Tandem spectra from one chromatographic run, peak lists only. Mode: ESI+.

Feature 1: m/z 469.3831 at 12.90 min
90.976=50; 118.962=56; 140.071=67; 156.023=61; 158.964=63; 162.908=71; 170.032=57; 170.995=53; 172.000=53; 177.171=50; 184.884=52; 185.027=48; 199.043=63; 200.031=49; 201.019=51; 203.019=63; 222.045=60; 222.181=50; 233.188=53; 237.126=52; 261.101=48; 266.084=48; 269.085=58; 287.082=52; 303.157=94; 321.235=60; 328.152=61; 333.005=53; 336.110=51; 341.184=65; 375.252=52; 402.139=55; 421.272=50; 423.109=53; 467.531=69; 469.385=999

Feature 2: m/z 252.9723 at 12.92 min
74.938=50; 78.928=119; 115.963=391; 116.971=62; 117.959=999; 119.955=59; 120.959=64; 126.967=77; 129.063=76; 133.979=91; 169.013=102; 169.991=87; 192.086=116; 196.093=74; 196.130=89; 199.021=84; 209.080=57; 210.211=82; 212.235=151; 213.231=60; 228.105=76; 251.173=84

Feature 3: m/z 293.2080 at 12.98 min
84.045=220; 97.955=107; 115.963=999; 116.968=119; 117.960=448; 119.960=269; 121.101=125; 130.065=141; 133.971=264; 135.094=101; 135.973=143; 137.067=105; 152.076=94; 158.957=116; 174.076=119; 185.967=134; 186.097=101; 195.967=94; 211.947=235; 215.139=121; 216.868=110; 218.120=148; 220.168=99; 221.886=132; 227.855=94; 229.988=159; 231.948=121; 247.200=105; 247.970=121; 248.173=99; 254.288=114; 261.136=139; 266.252=103; 276.101=103; 291.103=112; 291.208=90

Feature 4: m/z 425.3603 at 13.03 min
131.003=85; 135.045=90; 140.993=76; 145.016=77; 155.035=80; 156.983=90; 157.017=80; 158.993=108; 170.995=191; 173.009=74; 174.938=77; 175.014=79; 175.996=76; 180.009=70; 181.056=76; 184.989=77; 187.005=77; 191.004=79; 191.134=80; 195.062=144; 196.068=82; 201.039=73; 211.075=86; 212.031=71; 213.018=104; 227.054=85; 233.082=99; 249.120=76; 273.137=73; 281.111=73; 289.126=77; 298.115=73; 341.199=76; 344.194=74; 387.319=71; 425.359=999

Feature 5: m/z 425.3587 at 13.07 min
116.972=87; 116.987=86; 130.960=97; 144.018=83; 155.005=92; 158.995=118; 160.993=86; 163.076=83; 165.016=83; 167.013=166; 169.015=93; 170.996=96; 171.034=105; 171.063=103; 176.990=148; 179.002=83; 181.054=214; 184.045=93; 184.987=109; 185.012=159; 189.008=161; 207.021=83; 209.089=122; 218.070=89; 225.068=92; 285.185=84; 307.091=86; 322.155=99; 341.169=108; 357.169=84; 361.195=86; 377.234=134; 382.172=93; 420.305=87; 423.219=102; 425.359=999

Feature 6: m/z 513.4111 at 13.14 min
107.966=77; 109.935=60; 174.995=70; 204.058=78; 211.030=67; 218.194=102; 227.202=80; 233.076=67; 241.056=65; 241.128=64; 256.262=194; 258.250=72; 262.017=68; 282.129=61; 283.261=191; 284.290=64; 299.197=89; 314.830=64; 327.180=68; 330.114=72; 334.160=61; 336.802=63; 341.922=61; 343.226=128; 345.375=70; 356.073=64; 375.248=75; 394.159=67; 445.187=94; 446.224=67; 455.785=100; 503.678=75; 510.298=71; 511.327=79; 511.547=81; 513.412=999

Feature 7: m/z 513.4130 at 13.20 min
101.106=91; 133.100=59; 135.112=68; 146.912=78; 162.014=64; 163.078=71; 182.966=87; 184.990=87; 212.025=68; 214.085=68; 218.091=79; 219.058=74; 233.078=73; 235.162=77; 253.753=92; 256.264=233; 257.264=72; 274.282=65; 278.213=71; 283.265=224; 284.269=91; 285.098=69; 285.289=79; 327.223=202; 330.244=62; 344.240=69; 351.151=67; 361.805=77; 368.124=64; 373.264=88; 379.275=63; 408.788=74; 420.901=68; 432.802=77; 511.439=64; 513.409=999

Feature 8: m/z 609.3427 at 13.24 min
158.966=88; 184.884=70; 187.121=88; 212.236=84; 214.245=71; 223.142=78; 232.057=85; 233.079=91; 245.074=80; 253.076=84; 262.030=81; 265.125=82; 269.170=84; 272.848=87; 273.140=78; 283.091=80; 283.262=72; 285.038=80; 299.200=74; 311.131=81; 324.371=87; 327.222=152; 339.208=65; 367.141=65; 373.060=65; 373.099=68; 375.236=80; 386.154=74; 400.165=98; 427.149=84; 443.248=87; 477.185=78; 480.217=84; 607.308=98; 607.428=82; 609.336=999

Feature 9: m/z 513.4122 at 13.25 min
97.103=63; 107.972=88; 122.101=74; 162.006=70; 174.938=64; 177.047=67; 183.024=92; 183.129=77; 211.045=75; 239.040=84; 249.186=66; 255.072=70; 256.265=111; 275.191=61; 283.258=172; 285.011=60; 299.195=74; 300.925=60; 309.132=60; 313.104=61; 327.230=60; 328.230=109; 341.210=64; 343.225=93; 344.230=67; 347.136=61; 373.227=79; 375.325=65; 377.172=65; 399.175=64; 407.154=65; 444.165=59; 455.458=65; 470.367=72; 471.346=64; 513.413=999

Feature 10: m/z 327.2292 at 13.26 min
115.966=233; 116.970=98; 117.960=150; 138.058=80; 149.093=116; 151.078=79; 156.981=80; 158.960=154; 170.995=81; 189.007=76; 192.875=146; 193.881=121; 199.015=75; 202.870=75; 203.877=103; 210.884=249; 212.880=79; 215.891=312; 217.883=240; 220.868=93; 222.863=250; 228.899=135; 233.903=220; 235.898=146; 239.154=88; 239.877=114; 240.876=108; 243.876=109; 245.111=76; 261.895=119; 262.903=76; 281.159=76; 282.039=80; 324.923=83; 325.211=170; 327.229=999

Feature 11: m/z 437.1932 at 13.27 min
110.971=97; 116.985=97; 119.012=107; 127.979=114; 137.093=132; 140.070=112; 145.015=110; 151.009=99; 158.186=87; 158.967=102; 167.031=104; 172.045=84; 173.011=117; 175.106=87; 195.070=107; 200.997=86; 217.129=101; 218.073=112; 227.028=89; 227.094=84; 233.067=127; 234.928=119; 262.095=89; 266.094=101; 267.113=125; 273.145=124; 313.168=104; 314.220=119; 323.034=105; 327.224=86; 355.178=105; 370.202=124; 371.216=125; 373.225=104; 435.324=120; 437.193=999

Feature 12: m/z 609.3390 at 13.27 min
109.082=145; 116.987=161; 146.907=90; 214.117=102; 218.928=88; 233.079=102; 233.127=124; 234.084=86; 261.104=114; 273.035=84; 282.820=108; 283.058=108; 283.111=128; 284.810=90; 297.124=159; 301.208=108; 316.172=118; 327.233=161; 341.173=118; 343.237=102; 351.255=126; 400.177=86; 401.139=90; 402.929=98; 437.204=92; 441.074=104; 441.271=98; 473.099=86; 474.155=92; 478.358=114; 511.394=98; 569.231=104; 571.395=100; 606.471=118; 607.426=106; 609.338=999

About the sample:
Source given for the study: environmental samples
MS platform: maXis
Preparation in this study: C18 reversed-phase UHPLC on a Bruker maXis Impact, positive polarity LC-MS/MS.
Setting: cave
Material: bacterial isolate
Data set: Cave Bacteria Metabolic Profiling
Repository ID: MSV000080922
